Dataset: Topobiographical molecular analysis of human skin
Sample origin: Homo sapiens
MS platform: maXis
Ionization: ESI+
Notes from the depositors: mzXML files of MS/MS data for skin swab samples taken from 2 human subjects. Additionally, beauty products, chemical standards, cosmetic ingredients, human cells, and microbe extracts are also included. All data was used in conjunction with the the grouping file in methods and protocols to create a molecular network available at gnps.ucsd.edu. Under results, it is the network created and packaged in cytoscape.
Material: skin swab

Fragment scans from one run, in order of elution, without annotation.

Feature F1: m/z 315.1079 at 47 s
105.0315:365,
107.0342:39,
116.0701:47,
121.1035:45,
149.0576:999,
150.0603:126,
161.1283:45,
177.0898:316,
178.0905:94,
183.1133:45,
207.1670:45,
216.2557:41,
265.1111:49,
267.0895:41,
279.0541:41,
301.0835:43,
313.0043:49,
313.1645:90

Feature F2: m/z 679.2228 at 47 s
105.0321:36,
266.9595:30,
337.1030:557,
338.1071:69,
339.1091:33,
359.9102:36,
365.1316:999,
366.1338:206,
367.1380:33,
368.1288:33,
395.0557:38,
532.9988:36,
546.9042:32,
642.1528:30

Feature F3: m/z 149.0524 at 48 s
105.0314:999,
106.0317:214,
121.0204:262,
126.0317:285,
129.0109:285,
129.0538:262

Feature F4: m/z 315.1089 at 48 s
105.0320:459,
106.0335:54,
120.0818:33,
123.0409:56,
149.0190:39,
149.0574:999,
150.0604:142,
177.0889:329,
178.0916:64,
205.0634:37,
239.1326:38,
298.0896:31,
303.1153:31,
313.1632:46

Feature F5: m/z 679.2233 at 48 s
105.0361:33,
142.0117:38,
150.0522:40,
315.1360:40,
337.1011:719,
338.1061:150,
339.1106:71,
340.1141:40,
344.1546:36,
365.1319:999,
366.0198:35,
366.1356:175,
367.1382:115,
443.8900:38,
459.5237:33,
484.0938:33,
507.5510:40,
543.9929:36

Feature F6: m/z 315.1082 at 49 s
105.0321:310,
106.0349:46,
149.0582:999,
150.0620:118,
177.0890:249,
178.0913:118,
313.1581:31

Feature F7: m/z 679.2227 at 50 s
106.0308:39,
337.1019:520,
338.1059:186,
344.1547:31,
365.1342:999,
366.1364:350,
367.1378:31,
520.1293:33

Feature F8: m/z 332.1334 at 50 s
105.0310:201,
149.0584:999,
150.0600:138,
151.0965:43,
313.2684:49

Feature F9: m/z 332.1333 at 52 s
105.0323:136,
149.0577:999,
150.0626:114

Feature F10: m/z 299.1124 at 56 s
95.0817:81,
105.0324:262,
106.0308:85,
141.1601:89,
147.0789:96,
153.1267:81,
159.1158:89,
163.0706:120,
177.0881:999,
221.2251:93,
239.2351:189,
256.9048:85,
257.2440:270,
275.2526:104,
277.0651:89,
277.2670:100,
279.2203:104,
281.1439:89

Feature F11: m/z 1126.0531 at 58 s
118.0617:63,
132.0751:60,
143.0705:72,
146.0581:171,
170.0643:84,
188.0686:999,
189.0681:303,
190.0737:108,
205.0955:792,
206.0990:246,
207.1071:69,
337.1026:60,
677.9601:72,
745.5057:60,
863.9836:63,
872.5603:66,
922.0075:444,
923.0087:192

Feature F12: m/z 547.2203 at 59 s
118.0653:49,
131.0150:51,
144.0772:97,
146.0296:47,
146.0573:348,
147.0445:51,
159.0873:55,
188.0680:538,
189.0708:137,
190.0764:49,
205.0946:999,
206.0979:75,
233.0801:62,
272.0251:58,
337.1015:241,
338.1063:184,
399.0732:49,
509.9911:51

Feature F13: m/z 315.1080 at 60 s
105.0314:286,
106.0309:50,
147.9943:33,
149.0574:999,
150.0611:140,
177.0891:281,
178.0905:40,
209.0573:30,
273.2660:30,
295.1828:33,
313.1569:57

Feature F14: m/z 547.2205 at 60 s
91.0542:63,
118.0620:111,
127.0875:46,
132.0776:48,
133.0825:54,
144.0808:94,
146.0571:579,
170.0606:58,
186.9835:59,
188.0680:853,
189.0688:61,
205.0945:999,
206.0984:267,
235.0582:54,
247.9283:48,
337.1013:209,
365.1353:105,
527.4964:88

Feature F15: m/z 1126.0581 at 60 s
119.0644:38,
132.0856:75,
144.0805:40,
145.0798:49,
146.0579:141,
147.0645:45,
188.0687:718,
189.0729:87,
190.0806:40,
205.0948:999,
206.0974:203,
225.1069:43,
249.0534:66,
358.1438:38,
479.4773:40,
789.9968:90,
922.0114:462,
923.0133:94

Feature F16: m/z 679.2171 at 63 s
105.0322:74,
115.0870:34,
163.0724:34,
233.0811:35,
326.1292:34,
337.1019:499,
338.1056:112,
339.1016:40,
365.1331:999,
365.1990:36,
366.1379:329,
367.1391:49,
399.1049:31

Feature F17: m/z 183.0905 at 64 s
97.9658:901,
109.0969:271,
113.0951:260,
113.9617:510,
123.0477:337,
125.0590:575,
135.0808:282,
137.0949:467,
141.9563:999,
143.9922:271,
147.0260:271,
155.9741:260,
159.9666:467,
163.9368:271,
164.0616:293,
167.0663:271,
170.0554:271,
181.0798:716

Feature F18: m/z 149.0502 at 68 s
92.0262:223,
102.0924:208,
105.0318:999,
106.0350:177,
107.0476:177,
107.0734:192,
116.0295:184,
119.0650:131,
130.0156:169,
131.9999:223,
140.1180:161,
143.1108:184,
143.9803:154,
146.9970:146

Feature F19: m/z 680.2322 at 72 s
337.1017:632,
338.1050:97,
365.1348:999,
366.1368:269

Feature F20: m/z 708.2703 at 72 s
172.9386:40,
213.0517:47,
240.0775:41,
251.0906:38,
297.0335:38,
334.1739:43,
345.1451:43,
365.1326:999,
365.7576:38,
366.1372:248,
366.2026:38,
367.1441:106,
394.2146:43,
482.0491:40,
501.0463:47,
555.1323:41,
577.7253:41,
593.7141:38

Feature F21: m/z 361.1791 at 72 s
105.0311:252,
106.0371:37,
163.0732:999,
164.0768:100,
321.1101:49

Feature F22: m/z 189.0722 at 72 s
91.0512:64,
114.0400:43,
115.0524:477,
117.0576:213,
118.0623:270,
119.0665:67,
125.0894:45,
128.0463:86,
138.9836:49,
141.0553:47,
142.0640:146,
143.0700:82,
144.0774:185,
145.0820:47,
146.0575:999,
147.0611:105,
167.9717:47,
189.0718:142

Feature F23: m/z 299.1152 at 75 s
105.0322:112,
111.1157:71,
116.0702:49,
123.1152:62,
125.0939:57,
155.1062:74,
163.0769:63,
177.0889:999,
177.1630:60,
178.0908:142,
183.0990:62,
239.2329:57,
257.2458:370,
258.2472:68,
275.2583:111,
276.2587:57,
283.1822:62,
297.2170:62

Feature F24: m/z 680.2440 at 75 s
337.1017:586,
338.1068:124,
339.1068:43,
365.1330:999,
366.1340:279,
367.1372:121

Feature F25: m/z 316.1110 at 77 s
97.1007:35,
105.0309:345,
149.0581:999,
150.0617:156,
150.0888:32,
151.0668:31,
157.0834:83,
173.1294:39,
177.0891:338,
178.0911:57,
179.0985:35,
209.0571:42,
314.1569:31,
314.2085:37

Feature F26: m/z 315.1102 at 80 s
105.0320:365,
106.0369:55,
110.0667:30,
141.1152:33,
149.0576:999,
150.0600:104,
177.0888:339,
178.0898:55,
223.2018:30,
261.9033:30,
269.0720:31,
285.0610:48,
293.1110:30,
313.1590:66

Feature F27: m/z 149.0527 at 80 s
105.0321:999,
105.0688:73,
106.0335:80,
108.9620:77,
110.0021:80,
113.9647:61,
113.9848:67,
116.0509:73,
117.9196:70,
119.0167:70,
121.0293:73,
130.0051:45,
132.0025:156,
138.0430:73,
139.0540:96,
141.9905:64,
146.9946:61

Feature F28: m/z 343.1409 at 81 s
105.0315:648,
108.0219:33,
116.9974:32,
162.2129:30,
163.0738:999,
164.0755:180,
183.0993:168,
184.0994:32,
201.0886:30,
205.1945:37,
264.0377:30

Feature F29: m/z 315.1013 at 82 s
105.0316:285,
106.0340:41,
149.0580:999,
150.0596:105,
177.0900:253,
178.0917:65

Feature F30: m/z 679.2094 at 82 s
337.1036:548,
338.1075:141,
339.1126:42,
365.1339:999,
366.1359:419,
367.1415:63

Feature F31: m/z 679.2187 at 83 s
199.0021:38,
337.1006:514,
338.1043:113,
339.1084:33,
365.1325:999,
366.1368:213

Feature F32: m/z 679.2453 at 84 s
105.0321:45,
149.0548:33,
151.0647:33,
164.0768:35,
205.9099:32,
306.9629:38,
321.9348:33,
337.1023:834,
338.1018:196,
339.1223:44,
352.9852:33,
364.1245:35,
365.1347:999,
365.2256:45,
365.4018:44,
366.1360:282,
367.1370:65,
605.1873:32

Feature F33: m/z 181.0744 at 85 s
96.9696:408,
97.9675:999,
118.9430:428,
123.0830:816,
124.0465:489,
125.0895:530,
140.0385:428,
141.0870:510,
141.9545:428,
147.0356:489,
159.9663:550,
165.0855:306,
171.0847:530,
172.0874:510,
179.0655:428

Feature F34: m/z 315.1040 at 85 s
105.0314:635,
106.0342:85,
130.0451:74,
141.1602:51,
142.0924:36,
149.0574:999,
150.0584:376,
176.8457:52,
177.0893:443,
178.0939:98,
182.0952:42,
184.0643:51,
205.0835:36,
237.2213:42,
246.9995:38,
277.0752:45,
313.1587:60,
313.2672:45

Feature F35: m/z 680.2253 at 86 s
105.0312:55,
337.1018:592,
338.1071:169,
365.1323:999,
366.1350:176,
367.1415:85

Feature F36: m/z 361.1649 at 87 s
105.0324:209,
163.0727:999,
164.0765:72,
177.0893:32

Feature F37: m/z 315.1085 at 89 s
105.0316:214,
106.0330:106,
123.0402:33,
149.0581:999,
150.0600:48,
153.0900:30,
155.1088:37,
177.0883:338,
178.0943:42,
213.0170:33,
216.0630:33,
271.8973:33,
273.0558:33

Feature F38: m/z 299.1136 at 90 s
97.9686:72,
105.0318:371,
109.1020:81,
113.1268:75,
123.0786:84,
160.1231:75,
163.0756:69,
177.0889:999,
178.0884:75,
183.0961:66,
199.1059:72,
219.2130:87,
230.8676:75,
239.2404:72,
257.2455:634,
261.0675:78,
276.2484:69,
283.1711:69

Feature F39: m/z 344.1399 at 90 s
105.0320:292,
163.0736:999,
164.0778:214

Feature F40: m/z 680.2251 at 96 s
251.0970:31,
337.1015:489,
338.1063:61,
348.1201:35,
365.1327:999,
366.1386:237,
367.1418:67

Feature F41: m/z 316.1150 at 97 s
105.0315:410,
106.0394:60,
119.0861:33,
123.0410:42,
137.9636:37,
145.0630:35,
149.0578:999,
150.0590:86,
155.0592:37,
162.0509:33,
164.9847:35,
166.0641:33,
175.9505:44,
177.0894:341,
178.0924:100,
227.0323:35,
274.9150:35,
299.0621:53

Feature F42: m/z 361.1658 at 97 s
105.0321:347,
106.0347:80,
163.0736:999,
164.0766:149

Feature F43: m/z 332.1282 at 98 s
105.0317:127,
106.0342:39,
149.0575:999,
149.0943:30,
150.0600:94,
151.0628:42,
257.2492:34,
315.1168:164,
316.1259:46

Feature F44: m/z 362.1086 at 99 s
105.0320:318,
106.0342:32,
163.0737:999,
164.0770:189,
199.0592:34,
250.0836:51,
321.1063:43,
343.1508:185

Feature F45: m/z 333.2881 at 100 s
105.0315:177,
149.0574:999,
150.0612:121,
151.0574:32

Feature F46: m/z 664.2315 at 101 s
163.0749:76,
263.0822:76,
304.9284:102,
321.1646:76,
337.0753:98,
338.1044:145,
364.1775:80,
365.1319:999,
366.1349:251,
367.1387:153,
477.6894:91,
520.5919:80,
568.2357:84,
637.5363:84,
643.0500:76,
644.1899:91,
645.0228:94,
645.5450:91

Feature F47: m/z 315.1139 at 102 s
105.0318:482,
106.0359:50,
125.0938:34,
149.0586:999,
150.0621:104,
157.0809:35,
177.0876:329,
178.0965:50,
179.1018:40,
199.0637:32,
229.0675:32,
239.1911:37,
273.0654:37,
298.0657:34,
304.9423:34,
313.1592:46,
315.1149:31

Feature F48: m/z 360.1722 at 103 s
105.0319:348,
106.0367:76,
163.0742:999,
164.0754:172

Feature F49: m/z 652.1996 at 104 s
160.9796:35,
249.0447:30,
307.1545:33,
309.1578:33,
313.8528:33,
334.1558:36,
335.1815:32,
337.1024:999,
338.1043:417,
339.1081:112,
365.1382:30,
367.1316:32,
421.1306:32,
427.2029:32,
544.9396:30,
629.5399:91

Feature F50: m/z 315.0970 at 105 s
105.0312:316,
106.0327:33,
131.0832:30,
149.0578:999,
150.0607:117,
177.0882:267,
212.0488:30,
229.2181:32,
233.0689:38,
295.0939:30,
309.0739:32,
313.1585:68,
313.1910:35

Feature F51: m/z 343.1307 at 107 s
105.0319:348,
106.0372:68,
156.0755:33,
163.0737:999,
164.0774:115

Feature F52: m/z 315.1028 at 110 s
105.0321:307,
106.0367:57,
106.9809:33,
113.0253:34,
130.0972:37,
149.0572:999,
150.0587:120,
151.0647:34,
153.0874:36,
169.0804:33,
169.1321:51,
177.0881:276,
178.0882:118,
223.0594:34,
243.2052:37,
250.0899:36,
297.2323:39,
313.1580:100

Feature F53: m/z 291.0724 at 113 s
105.0316:47,
119.0492:58,
123.0424:582,
127.0404:40,
135.0426:36,
139.0371:999,
140.0405:73,
147.0428:168,
161.0593:36,
162.0635:62,
163.0390:40,
165.0528:212,
189.0477:46,
201.1114:40,
205.0820:38,
207.0616:187,
208.0656:42,
273.0771:35

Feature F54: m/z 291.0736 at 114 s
119.0492:61,
123.0429:374,
124.0455:65,
137.0334:45,
139.0373:999,
140.0415:147,
147.0412:107,
151.0345:41,
163.0354:82,
165.0528:425,
201.1076:57,
207.0620:155,
208.0680:90,
249.0745:54,
269.0786:41,
273.0701:56,
273.1706:46,
274.0753:46

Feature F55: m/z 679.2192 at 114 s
110.0701:44,
337.1030:627,
338.1051:175,
365.1330:999,
366.1347:221,
367.1350:70,
509.2234:38

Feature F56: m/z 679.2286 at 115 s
243.0952:39,
337.1031:512,
338.1047:94,
365.1327:999,
366.1360:302

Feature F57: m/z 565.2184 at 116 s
112.0867:63,
115.0827:58,
160.9897:63,
225.1076:105,
234.1234:74,
253.0984:83,
271.0619:74,
273.0623:61,
278.0821:72,
337.1024:88,
365.1322:999,
366.1375:182,
389.0371:61,
415.0856:66,
485.1973:61,
494.8796:72,
507.4933:61,
516.4995:61

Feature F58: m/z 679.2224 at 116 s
337.1026:539,
338.1059:85,
365.1333:999,
366.1372:295,
367.1374:57

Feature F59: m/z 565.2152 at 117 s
223.0870:44,
225.1112:129,
249.1570:48,
251.1255:44,
265.1341:48,
273.0755:44,
277.0920:58,
295.1008:56,
321.0330:48,
337.0997:60,
338.1077:52,
339.9742:48,
365.1330:999,
366.1362:205,
367.1403:67,
507.9907:46,
528.3142:56,
561.0553:52

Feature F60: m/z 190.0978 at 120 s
108.0776:47,
111.0744:62,
116.9607:50,
118.0869:47,
135.0553:59,
144.0999:999,
145.1004:209,
149.9626:62,
150.9645:50,
155.1012:66,
156.0932:47,
157.0311:50,
166.9783:55,
167.9776:74,
171.0352:47,
172.1290:50,
181.0101:55,
188.0685:52

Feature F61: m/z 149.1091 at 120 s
98.9728:152,
105.0313:999,
106.0355:392,
117.0855:160,
123.0785:168,
130.0045:184,
130.9626:176,
131.9989:128,
134.0383:160,
140.0379:216,
147.0235:152,
147.0476:192

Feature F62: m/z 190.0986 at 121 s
115.9609:63,
116.9629:66,
117.0618:60,
118.0838:106,
119.0600:55,
129.0884:123,
144.0997:999,
145.1030:60,
147.0403:57,
148.9826:63,
149.9597:57,
153.0874:57,
154.0828:60,
165.9846:63,
167.9731:100,
171.0560:69,
172.0925:69,
173.1137:57

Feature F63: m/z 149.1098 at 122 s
105.0318:999,
106.0337:199,
107.0476:152,
107.0860:123,
109.0616:158,
117.0863:129,
130.0382:158,
132.0838:134,
138.0406:123

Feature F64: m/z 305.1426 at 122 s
94.0398:169,
109.0637:193,
122.0365:202,
123.0388:185,
129.0539:185,
137.0578:999,
139.0388:202,
152.0609:153,
155.0245:193,
157.0585:177,
158.0542:153,
165.0868:161,
206.0583:202,
231.1002:161,
243.0935:161,
285.2720:620,
295.1314:185,
303.1882:177

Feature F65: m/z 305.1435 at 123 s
121.1014:183,
122.0360:304,
129.0493:139,
137.0580:999,
138.0608:196,
139.1078:152,
151.0402:158,
155.1252:177,
167.0699:152,
201.1872:152,
223.1097:171,
228.1297:164,
245.1654:183,
263.9956:152,
267.1318:145,
271.0893:152,
273.1059:221,
285.2763:240

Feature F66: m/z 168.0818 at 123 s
96.9969:65,
97.0635:49,
109.0242:59,
111.0047:120,
117.0891:114,
118.0901:72,
121.0496:59,
123.0410:49,
126.0287:82,
130.9876:65,
131.1044:169,
141.0502:89,
149.0554:80,
149.0918:55,
149.1145:999,
150.1178:70,
153.0997:51,
166.0743:59

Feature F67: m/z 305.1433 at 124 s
94.0398:157,
119.0470:144,
121.0992:192,
122.0346:370,
129.0990:144,
137.0578:999,
149.0578:164,
163.0343:151,
165.0919:151,
171.0638:185,
215.0645:151,
249.0470:144,
257.0578:185,
282.0049:151,
285.1751:144,
285.2744:157,
303.0780:178,
303.1950:157

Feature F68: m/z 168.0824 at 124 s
94.0319:42,
96.9910:44,
105.0647:42,
109.0636:84,
111.0049:69,
112.0442:46,
116.0508:62,
117.0886:320,
125.0570:66,
126.0282:122,
127.0381:42,
131.1045:172,
139.0750:55,
141.0511:108,
149.1150:999,
150.1190:175,
159.0631:44,
159.0806:44

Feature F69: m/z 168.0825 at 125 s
111.0036:55,
117.0893:155,
121.0511:48,
131.1041:167,
141.0555:43,
142.0544:44,
149.1154:999,
150.1179:96,
151.1209:41

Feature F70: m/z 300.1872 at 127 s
105.0318:246,
122.0353:204,
129.0561:85,
133.0836:174,
137.0586:999,
149.1137:82,
152.9816:82,
177.0901:477,
199.0806:82,
213.0952:82,
241.0859:138,
251.0921:82,
257.2479:125,
258.2502:131,
273.1106:85,
283.1723:289,
284.1749:138,
285.2751:191

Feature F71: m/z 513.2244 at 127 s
99.0539:68,
109.1031:57,
152.9939:48,
170.0434:62,
222.9465:52,
243.0983:87,
283.0640:57,
317.0166:57,
329.2082:50,
343.1155:55,
343.1486:50,
361.7988:55,
365.1341:999,
366.1367:203,
367.1436:116,
368.1303:50,
369.1113:57,
466.6689:52

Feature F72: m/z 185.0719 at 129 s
95.0460:131,
97.9677:117,
110.0346:110,
112.0403:96,
113.9996:96,
125.0582:570,
130.0654:106,
141.9563:177,
147.0428:96,
153.0534:999,
154.0589:567,
154.1198:92,
162.0193:92,
165.0889:230,
167.1054:174,
170.0532:319,
183.0622:135,
183.1012:131

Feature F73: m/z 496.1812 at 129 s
95.0139:94,
105.0326:87,
139.0397:84,
153.0524:200,
154.0611:145,
155.0368:81,
167.0699:84,
171.0950:97,
178.0930:84,
185.0782:999,
186.0826:139,
194.0577:91,
251.0748:81,
251.0969:84,
263.0919:84,
281.0959:162,
317.1227:100,
347.1292:188

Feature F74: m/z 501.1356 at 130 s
105.0342:431,
127.0023:396,
137.0580:517,
149.0579:396,
153.0496:396,
157.1183:379,
177.0863:999,
180.0752:500,
181.0824:413,
284.2661:396,
309.2836:396,
334.1012:396,
338.1252:431,
349.1223:672,
361.1033:396,
441.3095:500,
451.4874:448,
482.2368:413
